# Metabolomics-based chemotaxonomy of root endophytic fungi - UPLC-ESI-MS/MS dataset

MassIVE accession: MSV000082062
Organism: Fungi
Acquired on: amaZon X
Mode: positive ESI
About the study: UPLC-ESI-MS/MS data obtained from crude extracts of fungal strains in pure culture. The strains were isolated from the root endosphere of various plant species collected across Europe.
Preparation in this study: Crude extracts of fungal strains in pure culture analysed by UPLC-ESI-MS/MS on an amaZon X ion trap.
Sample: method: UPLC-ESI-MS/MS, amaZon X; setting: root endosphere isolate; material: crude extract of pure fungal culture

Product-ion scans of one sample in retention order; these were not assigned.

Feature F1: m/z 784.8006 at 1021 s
peak_mz = np.array([501.059,502.163,503.118,529.265,597.348,613.345,614.371,692.446,703.247,722.506,763.609,766.415,779.593,781.442])
rel_int = np.array([22,23,26,53,31,100,42,28,30,53,27,28,23,24])

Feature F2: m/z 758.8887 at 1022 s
peak_mz = np.array([480.929,496.282,497.203,502.201,575.368,576.443,577.493,618.375,738.458,739.301,739.510,740.407,741.442,757.349])
rel_int = np.array([13,15,11,29,16,30,11,12,100,27,36,31,21,16])

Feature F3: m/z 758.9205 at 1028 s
peak_mz = np.array([414.812,502.084,502.321,503.181,576.261,576.755,617.429,618.440,618.617,713.252,737.491,738.494,739.264,739.431])
rel_int = np.array([57,58,49,27,26,30,30,36,28,31,44,100,71,37])

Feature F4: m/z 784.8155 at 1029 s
peak_mz = np.array([429.209,504.247,526.315,598.467,599.511,613.412,721.293,721.524,722.463,723.407,763.573,767.544,779.457,780.581])
rel_int = np.array([30,41,38,37,41,25,31,29,100,31,27,43,55,31])

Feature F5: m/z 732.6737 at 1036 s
peak_mz = np.array([380.213,409.022,445.366,473.085,511.257,554.192,563.304,605.272,646.522,690.413,691.411,713.428,715.022,716.453])
rel_int = np.array([29,32,28,33,53,39,31,44,42,100,60,31,34,37])

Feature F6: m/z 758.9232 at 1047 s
peak_mz = np.array([483.147,496.054,575.482,586.210,630.215,684.211,707.053,712.085,716.147,730.553,739.366,739.559,740.179,740.464])
rel_int = np.array([19,33,100,19,22,20,28,18,20,23,36,20,16,32])

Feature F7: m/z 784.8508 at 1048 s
peak_mz = np.array([309.959,339.053,381.053,412.150,475.069,584.246,701.991,705.523,711.429,723.991,739.343,742.183,757.446,765.443])
rel_int = np.array([29,37,27,52,32,68,25,36,32,37,26,36,31,100])

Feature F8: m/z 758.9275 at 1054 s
peak_mz = np.array([336.146,478.271,558.835,613.397,661.397,662.272,673.368,676.146,677.168,716.115,732.272,739.683,740.647,756.490])
rel_int = np.array([38,36,64,81,48,50,75,36,51,41,79,66,100,68])

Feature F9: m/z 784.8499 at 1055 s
peak_mz = np.array([319.022,328.959,411.147,464.303,472.070,511.226,512.115,529.138,613.428,622.240,661.428,703.023,725.803,770.243])
rel_int = np.array([62,27,29,27,25,100,51,27,35,42,41,56,34,39])

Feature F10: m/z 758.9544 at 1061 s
peak_mz = np.array([376.085,429.991,467.146,531.177,575.420,577.584,628.146,659.428,673.740,677.605,693.211,714.210,735.864,739.514])
rel_int = np.array([18,49,15,17,34,23,22,21,21,29,51,100,15,50])

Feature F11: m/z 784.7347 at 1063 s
peak_mz = np.array([511.231,513.116,572.304,606.241,613.542,655.266,712.428,720.491,737.053,738.172,739.462,743.053,764.867,772.460])
rel_int = np.array([99,44,42,69,49,100,37,78,48,53,54,74,75,61])

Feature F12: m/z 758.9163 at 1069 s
peak_mz = np.array([222.960,338.928,446.835,503.125,508.959,558.146,576.336,613.958,619.053,667.366,693.457,695.146,703.241,738.366])
rel_int = np.array([100,25,59,77,35,22,77,18,51,75,15,31,33,92])

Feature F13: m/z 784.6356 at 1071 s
peak_mz = np.array([351.960,366.898,396.024,437.084,503.034,511.334,518.991,557.210,619.459,654.397,669.086,724.742,747.522,768.272])
rel_int = np.array([41,39,60,93,50,100,44,36,32,73,42,61,30,29])
